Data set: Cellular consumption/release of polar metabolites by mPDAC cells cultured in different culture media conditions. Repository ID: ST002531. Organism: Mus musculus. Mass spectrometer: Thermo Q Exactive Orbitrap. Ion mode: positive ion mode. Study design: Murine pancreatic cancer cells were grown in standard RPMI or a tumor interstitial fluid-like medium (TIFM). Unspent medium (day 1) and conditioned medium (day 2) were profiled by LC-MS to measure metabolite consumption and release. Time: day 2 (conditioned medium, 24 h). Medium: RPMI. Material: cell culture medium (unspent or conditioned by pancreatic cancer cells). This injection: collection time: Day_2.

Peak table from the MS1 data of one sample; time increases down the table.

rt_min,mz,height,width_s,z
0.57,234.918,6.6e4,99,-
0.81,185.202,4.5e4,56,-
1.14,74.097,5.9e5,44,-
1.50,171.186,7.6e4,50,-
1.60,144.983,6.1e5,104,-
1.60,146.981,2.5e5,103,-
1.62,355.341,7.8e4,81,-
1.62,376.320,4.5e4,72,-
1.74,157.170,3.4e5,23,-
1.76,591.498,3.7e5,8,-
1.78,72.701,6.2e5,6,-
1.78,647.459,5.2e5,11,1
1.78,682.364,4.3e5,5,-
1.78,806.696,3.6e5,6,-
1.80,670.469,6.0e5,12,-
1.80,795.773,5.7e5,12,-
1.80,846.683,3.8e5,7,-
1.80,86.626,3.2e5,7,-
1.82,834.240,5.8e5,19,-
1.82,676.699,5.6e5,9,-
1.82,801.554,5.4e5,8,-
1.82,689.613,5.4e5,8,-
1.82,388.343,4.8e5,8,-
1.82,75.719,4.7e5,9,-
1.82,776.628,4.0e5,8,-
1.82,536.167,2.9e5,6,-
1.82,480.335,2.7e5,8,-
1.84,502.318,6.0e5,14,-
1.84,662.502,5.9e5,7,-
1.84,70.925,5.7e5,13,-
1.84,923.728,5.6e5,18,-
1.84,341.305,5.4e5,26,-
1.84,244.191,5.3e5,16,-
1.84,86.626,5.1e5,9,-
1.84,806.663,4.1e5,6,-
1.84,184.731,4.1e5,22,-
1.84,75.607,4.0e5,11,-
1.84,159.464,3.9e5,6,-
1.84,128.709,3.7e5,28,-
1.84,86.420,3.3e5,15,-
1.84,256.783,3.2e5,7,-
1.86,463.333,5.9e5,21,-
1.86,834.601,5.8e5,20,-
1.86,832.764,5.8e5,26,-
1.86,523.470,5.6e5,24,-
1.86,79.288,5.6e5,19,-
1.86,858.770,5.3e5,19,-
1.86,458.323,4.9e5,9,-
1.86,245.196,4.3e5,22,-
1.86,942.634,4.3e5,12,-
1.86,82.513,4.2e5,8,-
1.86,629.555,3.4e5,13,-
1.86,92.304,3.4e5,8,-
1.86,630.567,3.4e5,6,-
1.86,87.298,3.2e5,13,-
1.86,206.175,3.2e5,13,-
1.86,99.431,2.9e5,19,-
1.86,90.411,2.6e5,9,-
1.86,541.364,2.5e5,14,-
1.88,159.583,6.3e5,10,-
1.88,486.421,6.1e5,13,-
1.88,523.457,5.7e5,17,-
1.88,408.369,5.3e5,16,-
1.88,908.259,4.6e5,22,-
1.88,758.569,4.6e5,22,-
1.88,515.415,4.5e5,23,-
1.88,469.808,4.4e5,21,-
1.88,224.271,4.1e5,5,-
1.88,604.443,3.9e5,7,-
1.88,91.969,3.9e5,14,-
1.88,97.534,3.8e5,9,-
1.88,74.200,3.8e5,12,-
1.88,107.608,3.6e5,7,-
1.88,91.296,3.6e5,14,-
1.88,221.040,3.6e5,22,-
1.88,119.329,3.5e5,21,-
1.88,644.647,3.3e5,9,-
1.88,136.105,3.3e5,22,-
1.88,74.852,3.1e5,16,-
1.88,130.864,3.0e5,20,-
1.88,152.033,2.9e5,13,-
1.88,71.804,2.6e5,9,-
1.88,436.309,2.4e5,8,-
1.90,335.023,6.2e5,9,-
1.90,159.466,5.5e5,15,-
1.90,906.260,5.2e5,21,-
1.90,91.407,5.1e5,19,-
1.90,149.024,5.1e5,27,-
1.90,784.723,4.9e5,20,-
1.90,384.582,4.9e5,8,-
1.90,91.297,4.6e5,12,-
1.90,586.857,4.6e5,23,-
1.90,152.945,4.5e5,7,-
1.90,819.676,4.4e5,15,-
1.90,138.017,4.3e5,15,-
1.90,197.556,4.2e5,21,-
1.90,149.337,4.0e5,13,-
1.90,667.550,4.0e5,11,-
1.90,271.368,3.9e5,8,-
1.90,167.009,3.8e5,13,-
1.90,168.776,3.8e5,23,-
1.90,85.186,3.8e5,13,-
1.90,133.073,3.8e5,24,-
1.90,88.631,3.7e5,8,-
1.90,751.623,3.7e5,20,-
1.90,86.032,3.4e5,17,-
1.90,90.188,3.4e5,14,-
1.90,88.855,2.7e5,9,-
1.90,74.201,2.7e5,15,-
1.92,674.463,6.0e5,15,-
1.92,798.633,5.8e5,10,-
1.92,294.448,5.7e5,16,-
1.92,894.701,5.4e5,20,-
1.92,745.647,4.7e5,21,-
1.92,668.637,4.5e5,13,-
1.92,91.520,4.3e5,12,-
1.92,301.949,4.0e5,20,-
1.92,232.649,3.9e5,20,-
1.92,104.427,3.8e5,22,-
1.92,893.692,3.7e5,8,-
1.92,206.115,3.7e5,7,-
1.92,102.889,3.7e5,14,-
1.92,76.508,3.6e5,14,-
1.92,211.764,3.6e5,21,-
1.92,303.290,3.6e5,9,-
1.92,206.195,3.5e5,12,-
1.92,79.622,3.5e5,20,-
1.92,287.220,3.4e5,24,-
1.92,264.962,3.1e5,12,-
1.92,79.115,2.8e5,8,-
1.92,115.018,2.5e5,15,-
1.94,706.592,6.3e5,16,1
1.94,865.305,5.5e5,10,-
1.94,786.701,5.4e5,22,-
1.94,421.286,5.1e5,17,-
1.94,837.619,4.8e5,13,-
1.94,119.085,4.6e5,8,-
1.94,387.311,4.5e5,13,-
1.94,570.458,3.8e5,10,-
1.94,109.254,3.6e5,12,-
1.94,109.809,3.6e5,21,-
1.94,162.562,3.4e5,22,-
1.94,165.625,3.4e5,20,-
1.94,89.217,3.0e5,22,-
1.94,96.145,2.9e5,12,-
1.94,78.099,2.9e5,10,-
1.94,237.908,2.9e5,21,-
1.94,73.611,2.6e5,19,-
1.96,727.631,5.9e5,27,-
1.96,439.421,5.7e5,16,-
1.96,784.585,5.0e5,19,-
1.96,925.742,5.0e5,19,-
1.96,898.610,4.9e5,16,-
1.96,767.654,4.9e5,17,-
1.96,813.620,4.6e5,22,-
1.96,92.079,4.6e5,22,-
1.96,469.814,4.4e5,16,-
1.96,711.575,4.3e5,19,-
1.96,250.889,4.3e5,22,-
1.96,701.560,4.2e5,10,-
1.96,752.635,4.2e5,14,-
1.96,175.095,4.1e5,21,-
1.96,88.741,4.1e5,22,-
1.96,144.157,4.0e5,22,-
1.96,98.800,3.9e5,13,-
1.96,192.272,3.8e5,23,-
1.96,176.483,3.7e5,12,-
1.96,125.920,3.2e5,14,-
1.96,138.013,3.0e5,10,-
1.96,90.458,2.7e5,12,-
1.98,652.542,6.2e5,27,-
1.98,188.445,6.0e5,16,-
1.98,91.745,5.3e5,8,-
1.98,302.356,5.0e5,17,-
1.98,855.751,5.0e5,16,-
1.98,468.391,4.6e5,16,-
1.98,92.482,4.4e5,23,-
1.98,701.592,4.3e5,14,-
1.98,341.050,4.0e5,12,-
1.98,106.000,3.6e5,19,-
1.98,146.713,3.6e5,22,-
1.98,656.583,3.5e5,17,-
1.98,173.116,2.9e5,16,-
1.98,980.279,2.7e5,10,-
1.98,88.810,2.5e5,6,-
2.00,686.636,5.5e5,21,-
2.00,728.586,5.3e5,16,-
2.00,350.418,5.1e5,24,-
2.00,838.629,4.8e5,8,-
2.00,159.584,4.5e5,12,-
2.00,216.328,4.2e5,21,-
2.00,158.611,3.5e5,24,-
2.00,437.021,3.5e5,15,-
2.00,506.434,3.5e5,14,-
2.00,94.785,3.4e5,21,-
2.00,83.960,2.6e5,7,-
2.02,373.312,4.7e5,24,-
2.02,427.304,4.5e5,15,-
2.02,149.338,2.8e5,14,-
2.02,813.683,2.7e5,16,-
2.04,135.081,4.8e5,12,-
2.04,734.623,4.3e5,17,-
2.04,742.472,4.3e5,12,-
2.04,333.301,4.1e5,24,-
2.04,307.304,3.5e5,10,-
2.04,294.444,3.4e5,9,-
2.04,299.259,3.4e5,17,-
2.04,133.820,2.7e5,9,-
2.04,411.564,2.2e5,14,-
2.05,289.274,4.7e5,16,-
2.05,190.050,4.6e5,31,-
2.05,85.202,3.3e5,8,-
2.05,525.376,2.8e5,19,-
2.05,74.217,2.6e5,12,-
2.05,98.820,1.8e5,12,-
2.07,638.088,5.9e5,8,-
2.07,458.236,4.5e5,19,-
2.07,789.551,3.4e5,18,-
2.07,267.123,2.1e5,17,-
2.09,405.224,6.0e5,12,-
2.09,337.315,4.9e5,15,-
2.09,293.289,2.3e5,14,-
2.09,551.502,2.2e5,16,-
2.09,117.451,1.9e5,5,-
2.11,501.371,5.0e5,16,-
2.11,650.543,4.1e5,7,-
2.11,335.049,3.6e5,8,-
2.11,460.271,3.3e5,18,-
2.13,119.086,5.1e5,6,-
2.13,330.337,4.4e5,23,-
2.13,686.513,4.3e5,12,-
2.13,436.198,2.5e5,9,-
2.13,376.176,2.4e5,15,-
2.13,397.293,2.4e5,14,-
2.13,642.604,2.3e5,13,-
2.13,79.115,1.7e5,8,-
2.15,497.345,6.1e5,20,-
2.15,288.254,6.1e5,13,-
2.15,520.422,3.2e5,14,-
2.15,88.967,3.0e5,9,-
2.15,494.325,2.4e5,15,-
2.15,907.261,1.9e5,11,-
2.17,818.580,5.4e5,35,-
2.17,707.599,2.7e5,12,-
2.17,728.620,2.6e5,14,-
2.17,303.290,2.5e5,7,-
2.19,272.187,5.4e5,12,-
2.19,548.444,3.7e5,14,-
2.19,678.571,2.2e5,11,-
2.19,85.218,1.6e5,9,-
2.21,274.085,4.1e5,9,-
2.21,255.160,2.9e5,6,-
2.21,234.134,2.7e5,8,-
2.21,327.254,2.0e5,8,-
2.21,834.601,1.9e5,7,-
2.21,399.359,1.6e5,8,-
2.21,707.505,1.4e5,11,-
2.23,424.010,3.4e5,15,-
2.23,328.234,2.1e5,12,-
2.23,536.214,1.8e5,21,-
2.23,284.208,1.7e5,7,-
2.25,545.425,2.9e5,8,-
2.25,517.332,2.6e5,11,-
2.25,217.107,2.4e5,9,-
2.25,520.335,2.2e5,7,-
2.25,203.148,1.6e5,11,-
2.25,468.391,1.4e5,19,-
2.25,165.625,1.3e5,11,-
2.29,395.293,2.5e5,11,-
2.29,980.279,1.5e5,15,-
2.29,166.154,1.4e5,9,-
2.29,91.521,9.9e4,8,-
2.31,432.280,5.3e5,13,-
2.31,230.248,4.7e5,15,-
2.31,157.170,3.1e5,38,-
2.31,371.327,2.9e5,20,-
2.31,146.118,2.3e5,6,-
2.31,304.249,1.5e5,8,-
2.31,209.154,1.4e5,14,-
2.31,407.431,1.3e5,12,-
2.31,180.102,1.1e5,20,-
2.33,343.296,5.3e5,15,1
2.33,476.308,3.2e5,12,-
2.33,749.595,1.8e5,13,-
2.33,438.198,1.2e5,11,-
2.33,468.310,8.9e4,7,-
2.35,360.062,2.8e5,12,-
2.35,740.606,2.0e5,11,-
2.35,338.218,1.2e5,7,-
2.35,619.528,1.2e5,32,-
2.35,767.534,1.2e5,14,-
2.35,253.155,1.1e5,23,-
2.37,456.447,2.9e5,28,-
2.37,327.202,2.3e5,11,-
2.37,314.218,1.4e5,11,-
2.37,428.250,1.1e5,7,-
2.37,335.053,9.6e4,6,-
2.39,244.191,5.8e5,13,-
2.39,226.181,4.2e5,12,-
2.39,353.049,1.8e5,11,-
2.39,384.223,1.4e5,11,-
2.41,156.139,4.5e5,12,-
2.41,333.145,2.2e5,10,-
2.41,745.560,1.9e5,11,1
2.41,485.273,1.4e5,26,-
2.41,467.349,1.2e5,14,-
2.41,187.145,9.9e4,13,-
2.41,773.589,9.4e4,9,-
2.41,94.053,6.8e4,5,-
2.43,294.192,3.4e5,9,-
2.43,357.279,3.3e5,12,-
2.43,259.155,2.3e5,9,-
2.43,219.143,1.6e5,11,-
2.43,190.144,1.6e5,12,-
2.43,270.192,1.1e5,13,-
2.43,415.283,1.0e5,7,-
2.43,457.432,9.4e4,8,-
2.45,496.364,1.7e5,14,-
2.45,277.165,1.4e5,11,-
2.45,324.202,1.2e5,8,-
2.45,245.187,1.2e5,7,-
2.45,326.198,1.1e5,6,-
2.45,253.165,9.6e4,5,-
2.47,654.439,2.6e5,7,1
2.47,128.107,2.5e5,10,-
2.47,320.367,2.0e5,23,-
2.47,400.379,1.2e5,40,-
2.47,309.182,1.2e5,8,-
2.47,201.160,1.2e5,13,-
2.49,215.128,2.8e5,8,-
2.49,200.146,2.6e5,13,-
2.49,193.134,2.5e5,23,-
2.49,424.005,2.0e5,15,-
2.49,236.167,1.7e5,10,-
2.49,323.170,1.6e5,8,-
2.49,183.102,1.4e5,21,-
2.49,230.176,1.4e5,6,-
2.49,263.150,1.4e5,6,-
2.49,209.139,1.4e5,5,-
2.49,250.166,1.3e5,8,-
2.49,189.149,1.3e5,6,-
2.49,248.150,1.3e5,7,-
2.49,682.470,1.1e5,5,-
2.49,312.363,9.6e4,64,-
2.49,218.156,8.7e4,5,-
2.49,158.118,7.6e4,12,-
2.49,200.129,7.6e4,11,-
2.49,281.170,6.8e4,16,-
2.49,212.165,6.8e4,10,-
2.49,250.890,6.6e4,8,-
2.51,261.132,3.5e5,6,-
2.51,280.176,3.3e5,7,-
2.51,174.113,2.7e5,12,-
2.51,340.260,2.7e5,10,-
2.51,245.139,2.4e5,8,-
2.51,340.197,2.2e5,8,-
2.51,173.129,2.2e5,6,-
2.51,177.113,2.1e5,10,-
2.51,133.086,2.0e5,10,-
2.51,254.160,1.9e5,6,-
2.51,306.182,1.9e5,17,-
2.51,305.158,1.8e5,11,-
2.51,121.097,1.7e5,6,-
2.51,165.076,1.5e5,8,-
2.51,232.155,1.2e5,8,-
2.51,216.160,1.1e5,10,-
2.51,266.161,9.8e4,7,-
2.51,236.150,9.8e4,8,-
2.51,196.097,8.6e4,11,-
2.51,342.173,8.5e4,6,-
2.51,191.140,7.1e4,11,-
2.51,213.124,7.0e4,17,-
2.51,185.118,6.8e4,8,-
2.51,274.166,6.3e4,8,-
2.53,165.114,5.0e5,10,-
2.53,205.147,3.1e5,8,-
2.53,130.087,3.0e5,27,-
2.53,218.139,3.0e5,7,-
2.53,296.171,2.9e5,8,-
2.53,201.113,2.7e5,7,-
2.53,302.148,2.4e5,11,-
2.53,234.134,2.3e5,8,-
2.53,202.087,1.8e5,6,-
2.53,185.093,1.4e5,45,-
2.53,255.121,1.2e5,10,-
2.53,216.124,1.1e5,8,-
2.53,233.139,1.1e5,6,-
2.53,231.124,1.1e5,10,-
2.53,155.107,1.1e5,12,-
2.53,213.113,1.0e5,12,-
2.53,150.113,1.0e5,47,-
2.53,187.097,9.7e4,14,-
2.53,89.060,8.6e4,12,-
2.53,420.426,8.3e4,13,-
2.53,378.072,7.9e4,6,-
2.53,553.816,7.3e4,10,-
2.53,202.144,6.9e4,12,-
2.53,199.097,6.7e4,11,-
2.53,174.909,6.7e4,7,-
2.54,184.061,5.1e5,11,-
